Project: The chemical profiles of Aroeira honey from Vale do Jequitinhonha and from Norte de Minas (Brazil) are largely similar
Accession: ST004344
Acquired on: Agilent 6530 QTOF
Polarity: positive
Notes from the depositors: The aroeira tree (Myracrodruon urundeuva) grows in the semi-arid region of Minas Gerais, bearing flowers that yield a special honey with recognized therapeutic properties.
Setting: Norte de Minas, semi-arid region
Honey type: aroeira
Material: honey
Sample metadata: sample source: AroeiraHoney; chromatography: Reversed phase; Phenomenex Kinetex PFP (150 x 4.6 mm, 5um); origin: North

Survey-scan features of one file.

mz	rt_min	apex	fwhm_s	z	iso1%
269.127	9.96	4.9e3	4	-	-
360.104	9.96	4.3e3	3	-	-
338.123	9.96	2.1e3	5	-	-
340.145	9.96	1.8e3	5	-	-
449.789	9.96	1.3e3	24	-	-
428.134	9.97	4.8e3	4	-	-
378.115	9.97	2.3e3	7	-	-
347.122	9.97	1.9e3	6	-	-
292.115	9.97	1.3e3	4	-	-
116.106	9.97	1.2e3	18	-	-
341.151	9.97	1.2e3	3	-	-
142.121	9.98	1.6e3	10	-	-
342.097	9.99	2.8e3	5	-	-
225.103	9.99	1.3e3	6	-	-
391.155	9.99	1.2e3	2	-	-
411.153	10.00	3.5e3	6	-	-
130.064	10.00	2.9e3	14	-	-
116.974	10.00	2.2e3	39	-	-
159.065	10.00	2.0e3	5	-	-
411.194	10.00	1.7e3	9	-	-
361.104	10.00	1.4e3	6	-	-
382.147	10.00	1.2e3	25	-	-
158.058	10.01	3.2e3	5	-	-
384.153	10.01	2.7e3	5	-	-
309.122	10.01	2.7e3	4	-	-
148.111	10.01	2.5e3	50	-	-
220.133	10.01	1.9e3	5	-	-
597.241	10.01	1.4e3	3	-	-
306.131	10.01	3.6e3	5	-	-
330.131	10.01	3.5e3	4	-	-
297.119	10.01	2.7e3	5	-	-
399.152	10.01	2.1e3	4	1	31
380.070	10.01	1.6e3	5	-	-
367.130	10.01	1.5e3	4	-	-
217.102	10.01	1.3e3	5	-	-
310.126	10.01	1.2e3	4	-	-
178.085	10.02	1.7e3	6	-	-
264.086	10.02	1.5e3	29	-	-
571.264	10.02	1.4e3	9	-	-
315.155	10.02	1.2e3	4	-	-
